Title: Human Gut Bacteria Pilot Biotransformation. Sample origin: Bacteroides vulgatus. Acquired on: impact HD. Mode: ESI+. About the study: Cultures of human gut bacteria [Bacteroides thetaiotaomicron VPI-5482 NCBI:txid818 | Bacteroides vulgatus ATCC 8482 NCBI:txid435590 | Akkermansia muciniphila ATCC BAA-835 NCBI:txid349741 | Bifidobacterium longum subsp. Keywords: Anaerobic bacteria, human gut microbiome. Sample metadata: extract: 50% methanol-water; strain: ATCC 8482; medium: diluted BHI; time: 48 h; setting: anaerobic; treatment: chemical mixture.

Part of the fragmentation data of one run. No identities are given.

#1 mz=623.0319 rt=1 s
mz,intensity
289.9269,4
331.9397,10
351.9483,7
353.9425,4
393.9601,16
413.9677,11
415.9636,13
455.9802,16
457.9774,5
475.9889,17
477.9840,30
540.0037,88
541.0058,9
558.0143,31
559.0170,5
623.0320,100

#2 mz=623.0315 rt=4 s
mz,intensity
289.9246,5
331.9391,8
351.9465,6
393.9598,15
413.9670,10
415.9651,10
455.9811,14
457.9786,5
475.9879,18
477.9827,31
540.0031,77
541.0055,9
558.0144,27
623.0320,100

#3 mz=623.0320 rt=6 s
mz,intensity
291.9201,4
331.9388,8
351.9470,5
393.9598,16
413.9676,13
415.9626,11
455.9801,12
457.9734,4
475.9876,15
477.9823,30
478.9854,4
540.0031,81
541.0049,9
558.0130,27
559.0179,4
623.0320,100

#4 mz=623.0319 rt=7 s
mz,intensity
331.9388,7
351.9483,7
393.9595,16
413.9666,8
415.9624,11
455.9801,13
475.9860,16
477.9823,26
540.0021,80
541.0042,9
558.0148,24
623.0319,100

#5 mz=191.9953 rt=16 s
mz,intensity
70.0109,48
83.9955,6
90.9000,6
110.0265,22
114.0222,21
116.0287,100
118.0436,14
132.9216,8
138.0271,5
142.9137,7
148.9383,11
150.9064,5
150.9328,23
166.9514,9

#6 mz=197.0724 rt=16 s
mz,intensity
70.0108,3
72.0275,100
73.0305,4
78.9699,12
82.0041,1
84.0306,2
98.9302,3
99.0114,1
102.0080,2
110.0283,2
116.0278,3
117.0389,1
118.0441,80
119.0484,4
120.0243,6
132.9187,3
134.9387,1
138.0273,3
142.9155,2
150.9345,3
195.0567,2

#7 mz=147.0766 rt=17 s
mz,intensity
60.9540,5
70.9037,3
72.8842,6
73.9710,5
83.9943,54
84.0308,100
84.9793,5
85.0323,4
86.9760,2
88.8651,6
88.9189,3
88.9394,3
89.8920,3
90.8996,8
91.0046,3
94.9623,22
100.8980,4
103.9710,6
104.0082,2
104.9881,5
106.8823,4
106.9330,3
115.9572,3
116.8656,15
117.9306,2
117.9589,2
118.8820,5
124.8949,3
126.9423,3
130.0101,3
131.0514,2
134.8820,35
136.8765,4
137.8792,3
144.8794,4

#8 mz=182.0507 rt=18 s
mz,intensity
64.9842,1
76.9874,2
91.0061,100
92.0096,8
93.0200,1
93.9944,1
95.0019,40
96.0052,2
103.0094,4
105.0005,4
107.0046,22
108.0084,2
109.0212,4
116.8680,4
117.0153,2
118.0233,7
119.0075,57
120.0114,5
121.0213,1
123.0033,39
123.9509,6
124.0070,4
134.8814,10
135.0299,1
136.0374,54
137.0408,5
147.0077,6
150.9151,1
152.8955,6
165.0210,2
167.9209,2
168.9281,1

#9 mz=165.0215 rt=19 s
mz,intensity
64.9832,5
70.0105,3
76.9879,5
84.0265,3
91.0059,41
92.0103,4
95.0018,100
96.0058,6
99.9550,19
101.9522,5
103.0098,6
104.9993,16
107.9722,29
110.0277,5
116.8670,4
119.0083,41
123.0033,41
134.8822,7
147.0079,3
152.8948,5
153.9258,3

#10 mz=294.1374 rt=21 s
mz,intensity
84.9793,4
86.0474,11
86.9818,7
87.9898,8
96.9819,4
98.0498,6
98.9286,3
111.9965,5
116.0646,3
126.0144,3
126.9991,7
128.0673,12
132.0622,6
140.0689,3
143.0210,8
144.0273,2
144.0654,5
152.0714,2
156.0303,3
161.0347,23
164.0734,6
168.0692,6
170.0855,5
192.9727,2
194.0890,5
210.0858,6
212.1021,26
215.1127,3
220.0554,2
230.1147,100
231.1176,10
248.1269,3
258.1128,34
259.1158,6
276.1249,21
277.1299,3

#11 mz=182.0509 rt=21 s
mz,intensity
64.9827,3
91.0060,100
92.0098,9
93.9960,3
95.0019,31
96.0065,4
98.9286,3
101.9037,2
103.0070,3
104.9997,6
107.0049,22
108.0095,3
109.0191,4
116.8654,4
117.0150,2
118.0243,7
119.0073,54
120.0121,8
122.9588,3
123.0030,49
123.9509,9
134.8811,14
136.0375,66
137.0420,7
140.9754,4
141.9674,2
143.9484,2
147.0056,7
149.9062,3
150.9159,2
152.8955,5
156.9923,2
158.9729,3
165.0220,3
167.9219,4
167.9514,2

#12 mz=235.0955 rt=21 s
mz,intensity
70.0116,5
82.0024,5
92.9975,7
98.9287,65
110.0274,100
110.9332,5
111.0295,6
116.9438,32
128.0102,7
128.9457,5
129.0629,4
132.9188,24
134.9580,23
137.0311,5
138.0276,6
142.9171,7
146.0236,40
148.9373,18
149.0355,4
150.9337,33
152.9736,6
154.0365,4
162.0702,14
166.9497,9
174.9609,5
176.9591,8
177.9097,4
192.9337,11
192.9717,6
194.9703,9
195.9219,5
207.0989,6
210.9466,7
212.9833,6
217.0824,9
235.0948,46

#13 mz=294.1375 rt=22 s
mz,intensity
70.0108,3
86.0470,9
86.9820,8
87.9902,10
96.9820,5
98.0502,5
98.9288,7
111.9964,8
116.9431,3
127.0000,4
128.0669,11
132.0621,7
136.0378,3
138.0159,3
140.0705,3
143.0204,10
144.0650,5
150.9325,4
156.0328,4
161.0347,21
164.0753,7
168.0691,5
170.0848,6
192.9724,4
194.0875,4
210.0860,9
212.1023,33
213.1057,4
215.1132,3
230.1144,100
231.1192,10
236.9606,3
248.1271,6
258.1127,39
259.1166,5
276.1256,24

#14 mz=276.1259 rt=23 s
mz,intensity
72.0263,13
83.9939,11
84.0310,15
86.0481,21
86.9825,8
98.9292,100
110.0261,18
111.9965,19
116.0295,9
116.9437,59
129.0627,13
132.9196,30
134.8804,14
134.9577,29
136.8913,8
142.9169,13
143.0812,23
150.9319,24
152.9709,15
154.9093,12
156.9477,19
158.9228,8
161.0378,14
162.9355,8
165.9063,14
168.9498,8
172.9203,10
174.9601,14
176.9565,28
182.0916,7
190.9354,13
191.9402,11
192.9521,14
194.9702,34
212.1014,12
230.1168,12

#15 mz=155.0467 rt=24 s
mz,intensity
60.9534,2
63.9413,5
70.0101,6
70.9039,4
72.8840,9
76.9454,2
78.9700,100
79.9730,1
82.0150,5
83.0161,1
84.9888,2
85.9526,3
88.9210,1
90.8988,14
94.9623,9
98.0125,2
99.0438,1
100.8962,6
103.9656,1
108.9134,3
109.0312,1
110.0185,2
115.9613,2
127.0477,3
132.9211,8
142.9192,1
148.9335,1
150.9331,6
155.0468,11

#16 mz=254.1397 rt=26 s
mz,intensity
70.0114,4
98.0135,9
98.9292,16
116.9439,9
122.0568,3
125.0305,22
132.9202,4
134.9583,4
142.9168,2
148.9357,2
150.9333,6
152.9713,2
154.0395,2
166.9495,1
167.0851,25
168.0875,3
176.9582,4
192.9328,2
193.0714,1
194.0997,5
194.9716,5
195.0841,100
196.0882,11
197.0882,1
210.9461,2
237.1111,1
254.1399,9

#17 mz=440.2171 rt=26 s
mz,intensity
70.0109,10
110.0244,3
112.0433,5
113.0279,2
115.0445,3
127.0475,7
129.0634,4
136.0376,4
140.0434,10
152.0476,2
155.0463,7
158.0581,11
171.0441,2
175.0877,9
176.0899,3
177.0942,2
185.0727,2
212.1129,6
213.0960,7
230.1255,2
237.1125,3
238.0965,3
255.1230,42
256.1253,7
258.1212,2
265.1070,2
266.0926,3
268.1112,3
272.1533,5
312.1508,4
377.1771,2
380.1836,2
398.1947,4
406.1624,2
423.1947,2
440.2181,100

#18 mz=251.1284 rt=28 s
mz,intensity
70.0116,3
82.0017,6
83.0099,3
84.0307,3
92.9974,6
98.0137,11
98.9291,11
110.0280,49
111.0311,3
116.9450,3
120.0384,2
122.0528,4
125.0304,25
132.9203,11
142.9160,3
148.9356,10
150.9346,15
154.0369,3
166.0304,2
166.9501,6
167.0851,19
168.8902,3
168.9520,2
177.9049,2
178.1033,18
186.9075,3
192.9332,9
194.1001,5
195.0840,100
195.9221,4
196.0855,2
203.9130,2
210.9454,9
223.1294,4
234.1032,2
251.1293,10

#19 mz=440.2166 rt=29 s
mz,intensity
70.0119,15
84.0309,6
110.0274,7
115.0437,10
116.0264,10
120.0411,19
127.0451,16
129.0644,6
155.0457,19
166.0525,7
173.0601,16
175.0892,18
187.0792,10
189.0544,6
201.0932,8
204.0040,12
210.0238,6
212.1116,8
213.0994,8
222.0177,29
237.1073,8
240.0313,31
241.0360,6
255.1248,31
266.1024,7
272.1520,8
276.1205,9
282.0307,16
286.0193,7
286.1242,14
288.0841,6
300.0408,14
301.9952,8
312.1544,9
325.1328,6
440.2183,100

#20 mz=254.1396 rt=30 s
mz,intensity
70.0110,4
84.0300,3
98.0132,14
98.9292,61
101.9026,2
110.0284,5
116.9435,35
125.0311,23
132.9192,24
134.9576,19
142.9176,6
148.9372,12
149.9279,2
150.9323,24
152.9719,6
154.0378,2
155.9417,3
166.9496,5
167.0846,28
167.9410,3
168.9490,3
169.1004,8
173.9519,4
176.9590,11
192.9325,6
194.0992,3
194.9701,12
195.0842,100
195.9199,4
196.0882,11
196.9833,4
197.1005,12
210.9458,6
212.9829,4
214.9962,3
254.1387,11

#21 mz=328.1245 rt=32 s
mz,intensity
86.9826,8
91.0066,13
96.9815,11
103.0089,12
105.0247,15
107.0045,10
111.9960,11
120.0396,84
127.0464,11
130.0253,13
131.0097,10
132.0416,78
133.0438,10
143.0203,14
144.0443,21
150.9332,9
155.0472,12
156.0457,9
161.0344,22
162.0576,15
166.0530,20
174.0596,8
178.0558,11
186.0623,8
188.8953,8
192.9328,23
198.0624,12
210.9453,28
244.0749,20
246.0902,28
251.9545,11
264.1034,100
265.1044,13
292.1000,54
293.1040,11
310.1127,31

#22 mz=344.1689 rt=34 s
mz,intensity
70.0112,9
72.0274,25
83.9944,8
84.0302,3
86.0478,1
102.0094,26
103.0136,2
104.9876,3
110.0280,1
112.0402,1
116.0281,100
116.9489,1
117.0319,3
129.0640,11
133.0227,1
156.0675,5
157.0698,1
163.0443,3
181.0645,6
183.0829,3
183.1185,4
185.0647,1
189.0564,1
194.0523,1
201.0962,55
202.0973,4
203.9621,1
209.0665,2
210.1305,1
211.1167,1
222.0174,2
227.0779,54
228.0811,8
229.0935,12
230.0939,4
245.0908,1

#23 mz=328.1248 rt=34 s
mz,intensity
86.9820,9
103.0089,10
105.0256,9
111.9957,10
120.0391,61
126.9992,9
129.0305,9
130.0252,21
131.0096,11
132.0414,78
132.9196,11
134.0568,9
143.0211,11
144.0427,17
149.0244,8
156.0452,8
161.0345,21
162.0580,20
166.0540,27
170.8815,8
178.0548,14
188.8942,8
192.9323,34
198.0638,11
202.0591,9
210.9466,32
228.0768,10
244.0746,11
246.0895,31
251.9526,14
264.1036,100
265.1048,18
292.1002,56
293.1041,8
310.1139,21
311.1170,9

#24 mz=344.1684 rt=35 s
mz,intensity
70.0109,11
72.0273,33
83.9949,10
84.0313,7
86.0471,8
102.0097,31
104.9890,9
116.0283,100
117.0301,5
127.0459,3
129.0624,9
130.0103,3
130.0674,2
156.0300,2
156.0701,4
158.0578,2
163.0430,8
164.0501,2
167.0595,2
173.0956,4
175.0845,2
181.0650,10
183.0830,4
185.1356,3
201.0958,56
202.0986,6
203.9637,4
209.0661,8
213.0584,3
227.0782,56
228.0836,5
229.0943,17
230.0922,7
245.0953,2
283.0480,5
301.0538,4

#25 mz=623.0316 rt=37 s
mz,intensity
289.9254,5
331.9380,9
333.9341,4
351.9464,6
353.9423,4
393.9610,18
395.9557,4
413.9681,14
415.9626,12
455.9807,16
457.9785,5
475.9872,18
477.9841,33
478.9787,4
540.0024,80
541.0035,10
558.0145,32
623.0315,100

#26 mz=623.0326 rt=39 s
mz,intensity
289.9239,4
291.9203,4
331.9393,7
351.9475,7
353.9440,4
393.9599,16
413.9682,14
415.9650,12
455.9795,14
457.9732,5
475.9882,17
477.9844,32
540.0032,78
541.0063,9
558.0132,29
623.0316,100

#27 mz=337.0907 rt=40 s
mz,intensity
86.0461,6
98.9307,9
101.9046,55
116.9433,6
119.9183,19
120.0390,9
129.9155,3
134.9578,4
136.8937,5
137.9353,8
152.9711,5
155.9477,5
162.9908,3
176.9582,3
179.9332,67
182.9237,3
194.9735,8
196.9700,5
197.9460,100
198.9472,8
199.9415,7
200.9353,5
200.9919,5
207.0862,3
215.9582,95
216.9621,4
217.9569,6
234.0407,3
252.9289,3
252.9506,3
256.9434,3
257.9553,8
274.9575,7
275.9687,5
292.9673,10
337.0901,9

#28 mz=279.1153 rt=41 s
mz,intensity
70.0116,7
86.0107,2
91.0060,24
92.0098,2
98.9294,22
114.0124,2
116.0281,26
116.9443,11
117.0313,2
118.0231,2
119.0071,21
120.0105,2
120.0397,4
130.0475,1
132.0264,2
134.9569,7
136.0375,100
137.0414,6
147.0079,1
152.9727,2
176.9585,2
194.9730,2
201.0964,1
212.9854,1

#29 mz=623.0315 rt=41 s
mz,intensity
289.9263,4
331.9398,7
351.9472,5
393.9608,14
413.9670,9
415.9623,9
455.9807,12
475.9879,15
477.9833,30
540.0027,77
541.0055,8
558.0148,28
623.0315,100

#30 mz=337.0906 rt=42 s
mz,intensity
86.0496,3
98.9300,7
101.9043,47
116.9432,8
119.9186,27
129.0630,3
132.0619,3
134.9585,5
137.9337,9
148.0252,3
152.9724,3
155.9476,5
178.9528,2
179.9330,62
180.9464,4
182.9229,4
194.9709,3
196.9668,4
197.9468,100
198.1009,2
198.9547,6
199.9437,4
200.9358,5
207.0853,2
212.9858,4
215.9589,92
216.9627,5
217.9586,5
219.9482,3
256.9445,5
257.9575,7
274.9591,5
292.9675,7
322.1619,2
329.1803,2
337.0913,6

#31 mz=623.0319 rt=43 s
mz,intensity
289.9267,5
291.9210,4
331.9394,8
351.9473,6
353.9430,4
393.9596,15
395.9585,4
413.9694,9
415.9629,11
455.9801,12
457.9767,4
475.9877,20
477.9832,32
540.0034,79
541.0051,8
558.0135,30
623.0320,100

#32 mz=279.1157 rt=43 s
mz,intensity
70.0113,5
83.9942,2
91.0054,25
98.9292,100
107.0042,3
109.0215,3
110.0281,3
114.0131,3
116.0287,21
116.9442,51
117.0307,2
118.0255,3
119.0086,15
120.0404,20
129.0275,2
132.0272,11
132.9185,2
133.0684,4
134.9568,32
136.0379,66
137.0368,7
148.9869,3
152.9698,7
153.9009,2
158.9205,3
158.9636,8
171.0428,2
176.9737,9
177.9774,2
194.9727,15
212.9840,3
213.9850,2
236.9605,4

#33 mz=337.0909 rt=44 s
mz,intensity
83.9948,13
84.9813,5
98.9287,12
101.9042,56
102.0086,8
107.0444,4
112.0434,10
116.9421,7
119.9187,17
130.0085,8
137.9318,12
148.0244,11
154.0514,6
155.9478,8
179.9333,55
181.9314,5
182.9246,5
194.9705,6
196.9672,5
197.9461,100
198.9579,6
199.0781,9
199.9433,4
215.9588,90
217.9559,7
227.0798,7
241.1052,18
251.0955,5
256.9472,5
257.9571,15
258.1354,18
274.9565,8
286.1332,22
287.1373,5
292.9674,13
337.0911,5

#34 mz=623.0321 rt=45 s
mz,intensity
289.9259,4
291.9211,4
331.9404,9
351.9469,6
353.9417,5
393.9608,19
413.9684,10
415.9637,11
455.9806,17
457.9770,5
475.9881,18
477.9838,32
478.9818,4
540.0035,82
541.0071,11
558.0146,31
623.0330,100

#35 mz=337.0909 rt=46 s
mz,intensity
83.9944,8
86.0475,6
98.9286,5
101.9046,45
102.0108,4
112.0439,4
116.9427,7
119.9179,16
120.0395,12
130.0087,8
132.0270,6
137.9330,5
148.0232,5
155.9430,4
172.9213,4
177.0753,4
179.9327,43
181.9293,4
182.9237,4
194.9704,5
197.9467,100
198.9452,4
199.9462,6
200.9337,4
215.9584,72
217.9621,5
241.1083,12
250.9523,5
256.9453,4
257.9607,4
258.1324,8
259.1413,4
274.9570,8
286.1366,7
292.9677,12
337.0926,11

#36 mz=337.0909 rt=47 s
mz,intensity
83.9964,8
84.0301,6
86.0476,8
98.9279,22
101.9051,40
102.0114,4
112.0434,6
116.9459,7
119.9181,15
120.0424,12
129.0633,5
130.0096,5
137.9316,9
143.0436,4
155.9480,6
157.0732,5
175.0881,4
177.0686,4
179.9336,50
181.9290,4
196.9654,6
197.9461,90
198.9551,5
200.9313,4
215.9596,100
216.9617,8
217.9545,7
233.9704,4
241.1075,13
257.9554,7
258.1365,16
259.1427,4
274.9560,5
286.1355,9
292.9660,11
337.0923,15

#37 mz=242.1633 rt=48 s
mz,intensity
84.0309,19
86.0458,15
95.0015,4
98.9289,100
112.0303,5
112.9910,9
113.0651,25
116.9449,46
118.9779,9
120.0392,9
122.9660,10
134.9418,7
134.9589,24
138.9769,6
139.9650,5
140.9753,10
141.0645,51
141.9672,4
142.0736,4
152.1098,16
156.9377,4
156.9924,19
158.9373,4
167.9508,10
170.0725,5
181.9711,5
182.9774,17
184.9547,5
185.9631,32
197.1346,14
198.1411,4
200.9533,5
200.9873,23
225.1346,30
226.1363,6
242.1631,8

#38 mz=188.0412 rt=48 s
mz,intensity
84.0312,1
88.9908,1
91.0060,25
103.0078,3
104.0052,1
115.0120,46
116.0175,12
117.0157,25
118.0233,100
119.0263,7
120.9656,3
127.0156,2
128.0117,1
132.0418,1
134.0206,1
138.9789,2
140.0121,1
142.0278,33
143.0362,97
144.0088,1
144.0426,30
145.0471,5
146.0240,44
147.0259,4
155.0267,4
160.0432,1
162.9858,1
170.0283,10
188.0412,2

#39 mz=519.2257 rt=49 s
mz,intensity
70.0109,4
83.9941,18
86.0475,12
102.0096,22
129.0636,6
130.0113,12
141.0285,4
146.0219,10
148.0248,29
159.0568,4
167.0495,4
170.0852,4
188.0413,96
189.0439,16
195.0472,6
197.1000,45
198.1044,9
205.0696,18
213.0574,8
215.1131,100
216.1168,11
225.0984,18
227.0915,4
230.1151,5
241.0588,46
242.0633,9
243.1117,29
244.1130,4
259.0720,82
260.0785,11
272.1128,4
277.0851,17
354.1624,4
355.1485,3
372.1682,5
438.2130,4

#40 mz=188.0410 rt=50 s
mz,intensity
84.0307,2
89.9966,2
91.0060,22
92.0080,3
98.9297,2
102.9519,2
103.0067,3
115.0118,43
116.0186,8
116.9322,2
117.0165,24
118.0230,100
119.0269,10
120.9656,2
128.0168,1
132.0083,2
132.0411,3
134.0210,1
138.9782,2
140.9764,1
142.0283,27
143.0354,90
144.0100,2
144.0432,27
145.0408,1
146.0237,35
147.0253,3
155.0251,4
162.9867,2
170.0273,14
188.0422,2
